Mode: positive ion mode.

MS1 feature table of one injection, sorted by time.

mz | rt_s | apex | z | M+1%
158.005 | 294 | 1.0e1 | - | -
625.185 | 294 | 2.2e1 | - | -
154.989 | 296 | 1.4e1 | - | -
463.123 | 296 | 1.4e1 | - | -
321.064 | 296 | 1.2e1 | - | -
139.024 | 296 | 1.0e1 | - | -
717.207 | 297 | 2.8e1 | - | -
579.171 | 297 | 1.6e1 | - | -
111.982 | 298 | 2.4e1 | - | -
803.212 | 298 | 1.5e1 | - | -
115.969 | 298 | 1.4e1 | - | -
177.059 | 298 | 1.1e1 | - | -
624.290 | 299 | 1.8e1 | - | -
273.176 | 299 | 1.5e1 | - | -
141.964 | 299 | 4.2e1 | - | -
100.511 | 299 | 1.0e1 | - | -
182.992 | 299 | 8.3e0 | - | -
690.200 | 300 | 9.1e0 | - | -
141.961 | 300 | 3.9e1 | - | -
801.236 | 301 | 2.7e1 | - | -
169.982 | 301 | 1.3e1 | - | -
111.986 | 302 | 1.9e1 | - | -
493.132 | 302 | 1.2e1 | - | -
569.321 | 302 | 4.8e1 | - | -
273.167 | 303 | 1.0e1 | - | -
655.198 | 303 | 4.8e1 | 1 | 38
594.269 | 303 | 2.6e1 | - | -
159.963 | 305 | 1.3e1 | - | -
112.017 | 305 | 2.3e1 | - | -
154.997 | 306 | 1.3e1 | - | -
447.186 | 306 | 3.6e1 | - | -
307.103 | 306 | 1.8e1 | - | -
169.978 | 306 | 1.8e1 | - | -
115.962 | 307 | 1.8e1 | - | -
479.123 | 307 | 1.4e1 | - | -
145.932 | 307 | 1.1e1 | - | -
143.960 | 307 | 9.7e0 | - | -
139.994 | 308 | 1.5e1 | - | -
100.508 | 308 | 1.2e1 | - | -
569.195 | 308 | 4.5e1 | - | -
115.968 | 308 | 2.1e1 | - | -
787.196 | 309 | 2.1e1 | - | -
241.887 | 309 | 1.0e1 | - | -
803.228 | 310 | 2.3e1 | - | -
169.981 | 311 | 1.4e1 | - | -
171.994 | 311 | 1.4e1 | - | -
800.171 | 312 | 1.9e1 | - | -
520.198 | 313 | 9.9e0 | - | -
105.034 | 314 | 2.1e1 | - | -
247.984 | 314 | 9.3e0 | - | -
263.974 | 315 | 1.8e1 | - | -
171.995 | 315 | 1.1e1 | - | -
141.962 | 316 | 3.9e1 | - | -
891.186 | 316 | 3.8e1 | - | -
892.206 | 316 | 2.0e1 | - | -
550.252 | 316 | 1.7e1 | - | -
877.172 | 317 | 1.3e1 | - | -
631.107 | 317 | 1.4e1 | - | -
525.127 | 318 | 4.3e1 | - | -
633.080 | 318 | 3.1e1 | - | -
589.079 | 318 | 3.0e1 | - | -
876.128 | 318 | 1.5e1 | - | -
757.204 | 318 | 3.7e1 | - | -
1040.185 | 318 | 3.5e1 | - | -
522.251 | 318 | 2.7e1 | - | -
830.205 | 318 | 2.7e1 | - | -
708.105 | 318 | 1.2e1 | - | -
401.164 | 318 | 9.1e0 | - | -
509.142 | 319 | 1.1e1 | - | -
112.019 | 320 | 1.6e1 | - | -
115.964 | 320 | 1.6e1 | - | -
465.135 | 320 | 1.6e1 | - | -
845.226 | 321 | 4.6e1 | - | -
154.996 | 321 | 1.2e1 | - | -
191.145 | 321 | 3.7e1 | - | -
171.992 | 323 | 1.2e1 | - | -
520.239 | 324 | 2.1e1 | 1 | 39
115.967 | 324 | 1.7e1 | - | -
169.982 | 324 | 1.7e1 | - | -
112.017 | 324 | 2.0e1 | - | -
185.119 | 324 | 1.7e1 | - | -
100.509 | 324 | 1.5e1 | - | -
112.961 | 325 | 1.4e1 | - | -
158.004 | 325 | 9.5e0 | - | -
102.033 | 326 | 9.1e0 | - | -
186.959 | 326 | 4.3e1 | - | -
114.972 | 327 | 1.1e1 | - | -
154.994 | 327 | 1.4e1 | - | -
719.232 | 328 | 4.9e1 | - | -
720.225 | 328 | 1.9e1 | - | -
491.120 | 328 | 1.2e1 | - | -
509.160 | 329 | 1.5e1 | - | -
744.221 | 330 | 4.5e1 | - | -
495.151 | 331 | 2.2e1 | - | -
156.971 | 331 | 1.1e1 | - | -
964.291 | 331 | 1.0e1 | - | -
963.272 | 332 | 2.4e1 | - | -
754.258 | 332 | 4.7e1 | - | -
171.995 | 333 | 1.0e1 | - | -
258.890 | 334 | 9.3e0 | - | -
236.936 | 334 | 9.1e0 | - | -
558.179 | 334 | 1.1e1 | - | -
186.963 | 335 | 3.8e1 | - | -
154.992 | 336 | 1.3e1 | - | -
145.930 | 336 | 1.5e1 | - | -
171.997 | 337 | 1.3e1 | - | -
660.213 | 338 | 3.0e1 | - | -
599.313 | 339 | 4.1e1 | - | -
141.961 | 340 | 4.3e1 | - | -
186.959 | 340 | 3.7e1 | - | -
769.203 | 341 | 1.3e1 | - | -
139.025 | 341 | 1.1e1 | - | -
159.971 | 342 | 1.4e1 | - | -
691.212 | 343 | 4.5e1 | - | -
112.015 | 343 | 2.2e1 | - | -
159.965 | 343 | 1.8e1 | - | -
241.885 | 343 | 9.1e0 | - | -
127.969 | 343 | 8.8e0 | - | -
229.148 | 345 | 1.8e1 | - | -
100.508 | 345 | 1.1e1 | - | -
128.951 | 345 | 4.3e1 | - | -
772.225 | 346 | 2.4e1 | - | -
258.892 | 346 | 9.1e0 | - | -
413.044 | 346 | 3.5e1 | - | -
213.150 | 346 | 2.9e1 | - | -
331.083 | 347 | 4.9e1 | - | -
330.082 | 347 | 3.0e1 | - | -
154.989 | 348 | 1.7e1 | - | -
114.972 | 348 | 9.1e0 | - | -
145.932 | 348 | 1.6e1 | - | -
115.968 | 349 | 2.2e1 | - | -
759.221 | 350 | 4.0e1 | - | -
720.224 | 350 | 1.6e1 | - | -
110.018 | 351 | 1.2e1 | - | -
110.020 | 352 | 1.5e1 | - | -
1048.559 | 352 | 1.3e1 | - | -
776.236 | 353 | 9.1e0 | - | -
831.239 | 354 | 2.3e1 | - | -
115.968 | 355 | 1.7e1 | - | -
111.985 | 356 | 2.6e1 | - | -
1209.475 | 356 | 1.1e1 | - | -
100.511 | 356 | 1.3e1 | - | -
114.970 | 357 | 1.0e1 | - | -
303.894 | 357 | 9.1e0 | - | -
169.984 | 358 | 1.8e1 | - | -
139.989 | 358 | 9.1e0 | - | -
156.968 | 359 | 1.6e1 | - | -
211.135 | 360 | 3.5e1 | - | -
112.960 | 360 | 1.2e1 | - | -
184.990 | 361 | 1.1e1 | - | -
149.955 | 361 | 9.5e0 | - | -
1463.990 | 361 | 1.3e1 | - | -
171.997 | 362 | 1.6e1 | - | -
700.197 | 362 | 3.2e1 | - | -
159.965 | 362 | 1.5e1 | - | -
169.978 | 363 | 1.9e1 | - | -
469.115 | 363 | 2.4e1 | - | -
145.931 | 363 | 1.5e1 | - | -
775.215 | 364 | 3.0e1 | - | -
182.991 | 364 | 1.3e1 | - | -
154.995 | 365 | 1.6e1 | - | -
659.199 | 365 | 4.4e1 | - | -
527.163 | 365 | 2.0e1 | - | -
258.889 | 365 | 1.3e1 | - | -
515.099 | 365 | 1.0e1 | - | -
182.978 | 366 | 1.9e1 | - | -
139.987 | 366 | 1.2e1 | - | -
141.961 | 366 | 4.0e1 | - | -
671.197 | 366 | 3.5e1 | - | -
115.965 | 368 | 1.5e1 | - | -
171.994 | 368 | 1.7e1 | - | -
393.076 | 368 | 1.4e1 | - | -
186.958 | 372 | 4.8e1 | - | -
100.510 | 372 | 1.6e1 | - | -
184.985 | 372 | 9.1e0 | - | -
143.960 | 373 | 1.1e1 | - | -
111.986 | 375 | 1.6e1 | - | -
241.886 | 376 | 1.2e1 | - | -
111.519 | 376 | 9.1e0 | - | -
141.961 | 377 | 3.8e1 | - | -
112.017 | 377 | 2.8e1 | - | -
509.150 | 377 | 1.8e1 | - | -
117.963 | 377 | 9.1e0 | - | -
156.966 | 377 | 1.3e1 | - | -
179.148 | 378 | 1.3e1 | - | -
169.977 | 379 | 1.8e1 | - | -
399.203 | 379 | 3.0e1 | - | -
111.981 | 379 | 2.3e1 | - | -
400.216 | 379 | 1.0e1 | - | -
139.025 | 379 | 8.5e0 | - | -
431.129 | 380 | 1.7e1 | - | -
683.365 | 380 | 1.6e1 | - | -
482.331 | 380 | 1.0e1 | - | -
669.181 | 381 | 4.2e1 | - | -
141.965 | 381 | 3.4e1 | - | -
670.196 | 381 | 1.2e1 | - | -
457.114 | 381 | 1.7e1 | - | -
478.152 | 383 | 3.2e1 | 1 | 26
442.267 | 383 | 1.4e1 | - | -
871.193 | 384 | 1.2e1 | - | -
743.203 | 384 | 1.0e1 | - | -
677.255 | 384 | 9.1e0 | - | -
778.242 | 385 | 4.3e1 | 1 | 54
547.295 | 385 | 4.1e1 | - | -
141.960 | 385 | 3.6e1 | - | -
874.190 | 385 | 3.5e1 | - | -
556.166 | 385 | 3.0e1 | - | -
177.056 | 385 | 2.7e1 | - | -
605.295 | 385 | 1.3e1 | - | -
659.109 | 385 | 1.1e1 | - | -
182.962 | 386 | 1.1e1 | - | -
182.985 | 386 | 1.2e1 | - | -
156.969 | 387 | 1.8e1 | - | -
145.929 | 388 | 2.1e1 | - | -
420.100 | 388 | 1.7e1 | - | -
139.022 | 388 | 1.0e1 | - | -
139.967 | 388 | 9.7e0 | - | -
145.933 | 389 | 1.9e1 | - | -
115.967 | 390 | 2.2e1 | - | -
112.962 | 390 | 1.1e1 | - | -
159.967 | 391 | 1.6e1 | - | -
111.985 | 393 | 2.7e1 | - | -
241.890 | 394 | 1.0e1 | - | -
158.002 | 394 | 9.1e0 | - | -
186.960 | 395 | 4.9e1 | - | -
303.890 | 395 | 1.1e1 | - | -
111.521 | 395 | 1.1e1 | - | -
145.930 | 396 | 9.4e0 | - | -
139.989 | 396 | 1.2e1 | - | -
154.988 | 397 | 2.2e1 | - | -
315.238 | 397 | 3.0e1 | - | -
550.318 | 397 | 1.2e1 | - | -
171.995 | 398 | 1.6e1 | - | -
115.966 | 399 | 1.9e1 | - | -
112.963 | 400 | 1.1e1 | - | -
159.968 | 400 | 1.9e1 | - | -
100.508 | 401 | 1.2e1 | - | -
139.024 | 401 | 1.0e1 | - | -
143.969 | 401 | 9.1e0 | - | -
154.994 | 402 | 2.1e1 | - | -
171.999 | 402 | 1.4e1 | - | -
156.968 | 402 | 1.5e1 | - | -
113.014 | 402 | 9.1e0 | - | -
139.987 | 403 | 1.5e1 | - | -
184.990 | 405 | 1.1e1 | - | -
169.981 | 407 | 2.0e1 | - | -
182.993 | 407 | 1.2e1 | - | -
145.931 | 409 | 1.6e1 | - | -
114.973 | 409 | 1.1e1 | - | -
139.984 | 409 | 1.4e1 | - | -
110.019 | 411 | 2.0e1 | - | -
149.953 | 414 | 1.0e1 | - | -
141.962 | 414 | 4.9e1 | - | -
241.891 | 414 | 1.5e1 | - | -
149.958 | 414 | 8.4e0 | - | -
140.956 | 414 | 8.1e0 | - | -
111.987 | 415 | 2.6e1 | - | -
145.934 | 415 | 1.4e1 | - | -
303.895 | 416 | 9.1e0 | - | -
126.961 | 416 | 1.0e1 | - | -
111.522 | 416 | 1.0e1 | - | -
112.516 | 417 | 8.6e0 | - | -
258.894 | 418 | 1.0e1 | - | -
159.964 | 419 | 1.9e1 | - | -
182.988 | 419 | 1.2e1 | - | -
557.164 | 420 | 2.8e1 | - | -
631.140 | 420 | 1.3e1 | 1 | 23
117.959 | 420 | 8.2e0 | - | -
184.988 | 421 | 1.4e1 | - | -
143.964 | 424 | 1.3e1 | - | -
100.510 | 426 | 1.6e1 | - | -
145.933 | 427 | 1.4e1 | - | -
549.138 | 427 | 2.7e1 | - | -
241.891 | 427 | 1.5e1 | - | -
159.969 | 427 | 1.2e1 | - | -
114.976 | 428 | 1.0e1 | - | -
382.154 | 429 | 1.7e1 | - | -
257.196 | 429 | 4.5e1 | - | -
715.386 | 429 | 3.6e1 | 1 | 53
387.151 | 429 | 3.4e1 | - | -
159.120 | 429 | 3.0e1 | - | -
367.191 | 429 | 1.7e1 | - | -
475.354 | 429 | 8.1e0 | - | -
307.089 | 430 | 4.5e1 | - | -
360.281 | 430 | 4.4e1 | - | -
177.132 | 430 | 3.4e1 | - | -
374.296 | 430 | 3.2e1 | - | -
257.191 | 430 | 2.6e1 | - | -
213.150 | 430 | 2.2e1 | - | -
133.103 | 430 | 2.2e1 | - | -
692.370 | 430 | 1.6e1 | - | -
139.990 | 430 | 1.3e1 | - | -
135.115 | 431 | 1.9e1 | - | -
167.148 | 431 | 1.5e1 | - | -
557.165 | 431 | 2.7e1 | - | -
154.991 | 432 | 2.6e1 | - | -
159.961 | 432 | 1.1e1 | - | -
143.962 | 433 | 1.1e1 | - | -
676.249 | 434 | 1.1e1 | - | -
275.893 | 434 | 9.1e0 | - | -
115.967 | 434 | 2.0e1 | - | -
186.962 | 437 | 4.6e1 | - | -
171.998 | 438 | 1.6e1 | - | -
114.974 | 438 | 1.5e1 | - | -
186.958 | 438 | 4.0e1 | - | -
529.167 | 438 | 1.5e1 | - | -
112.516 | 438 | 9.1e0 | - | -
100.508 | 439 | 1.7e1 | - | -
113.015 | 439 | 9.1e0 | - | -
158.003 | 439 | 1.2e1 | - | -
169.983 | 440 | 1.6e1 | - | -
141.962 | 442 | 4.0e1 | - | -
139.027 | 442 | 9.1e0 | - | -
186.961 | 443 | 4.6e1 | - | -
159.964 | 443 | 1.3e1 | - | -
226.178 | 443 | 8.1e0 | - | -
401.181 | 444 | 2.2e1 | - | -
258.892 | 444 | 1.0e1 | - | -
112.961 | 445 | 1.6e1 | - | -
111.521 | 446 | 1.4e1 | - | -
171.997 | 447 | 1.4e1 | - | -
186.960 | 448 | 4.9e1 | - | -
241.890 | 449 | 1.4e1 | - | -
110.019 | 449 | 2.5e1 | - | -
115.965 | 449 | 1.5e1 | - | -
145.933 | 449 | 1.2e1 | - | -
113.019 | 449 | 1.2e1 | - | -
159.969 | 450 | 1.5e1 | - | -
241.886 | 450 | 1.4e1 | - | -
236.950 | 450 | 9.1e0 | - | -
154.989 | 451 | 2.1e1 | - | -
182.984 | 451 | 1.1e1 | - | -
165.128 | 451 | 4.2e1 | - | -
111.984 | 451 | 3.8e1 | - | -
147.119 | 451 | 3.5e1 | - | -
145.929 | 452 | 1.2e1 | - | -
111.522 | 452 | 1.0e1 | - | -
156.966 | 453 | 1.2e1 | - | -
114.974 | 454 | 1.3e1 | - | -
625.469 | 454 | 1.2e1 | - | -
159.118 | 455 | 4.3e1 | - | -
712.411 | 455 | 3.0e1 | 1 | 67
386.171 | 455 | 2.6e1 | - | -
700.441 | 455 | 9.1e0 | - | -
123.120 | 455 | 9.1e0 | - | -
213.149 | 455 | 4.3e1 | - | -
389.161 | 455 | 2.6e1 | - | -
348.280 | 455 | 2.4e1 | - | -
388.172 | 455 | 1.7e1 | - | -
768.319 | 455 | 1.7e1 | - | -
112.963 | 455 | 1.2e1 | - | -
351.155 | 455 | 1.1e1 | - | -
1101.573 | 455 | 1.1e1 | - | -
178.130 | 455 | 8.1e0 | - | -
507.368 | 456 | 3.7e1 | 1 | 51
267.068 | 456 | 3.7e1 | - | -
362.291 | 456 | 3.6e1 | - | -
177.131 | 456 | 3.0e1 | - | -
135.118 | 456 | 2.8e1 | - | -
612.291 | 456 | 2.0e1 | - | -
171.107 | 456 | 1.7e1 | - | -
167.147 | 456 | 1.6e1 | - | -
384.175 | 456 | 1.6e1 | - | -
179.146 | 456 | 1.3e1 | - | -
253.073 | 456 | 1.7e1 | - | -
125.102 | 456 | 9.1e0 | - | -
169.980 | 457 | 1.6e1 | - | -
323.092 | 457 | 1.2e1 | - | -
236.944 | 459 | 8.1e0 | - | -
427.186 | 460 | 9.3e0 | - | -
485.243 | 461 | 4.0e1 | - | -
236.062 | 461 | 1.3e1 | - | -
119.087 | 461 | 3.5e1 | - | -
137.133 | 461 | 2.4e1 | - | -
121.103 | 462 | 2.1e1 | - | -
135.117 | 462 | 1.8e1 | - | -
280.097 | 462 | 2.1e1 | - | -
133.106 | 463 | 2.2e1 | - | -
239.069 | 463 | 1.5e1 | - | -
139.028 | 463 | 9.2e0 | - | -
143.962 | 464 | 1.2e1 | - | -
145.932 | 465 | 1.6e1 | - | -
141.966 | 466 | 4.9e1 | - | -
154.991 | 466 | 2.1e1 | - | -
171.994 | 466 | 1.4e1 | - | -
158.003 | 466 | 1.0e1 | - | -
236.937 | 466 | 9.1e0 | - | -
149.955 | 467 | 1.1e1 | - | -
115.967 | 468 | 1.9e1 | - | -
111.518 | 469 | 1.2e1 | - | -
171.997 | 469 | 2.0e1 | - | -
169.978 | 469 | 1.8e1 | - | -
112.017 | 470 | 3.7e1 | - | -
139.989 | 470 | 1.6e1 | - | -
114.971 | 471 | 1.4e1 | - | -
112.517 | 472 | 8.5e0 | - | -
141.961 | 474 | 4.1e1 | - | -
159.964 | 474 | 1.3e1 | - | -
602.359 | 475 | 3.0e1 | - | -
505.283 | 475 | 2.2e1 | - | -
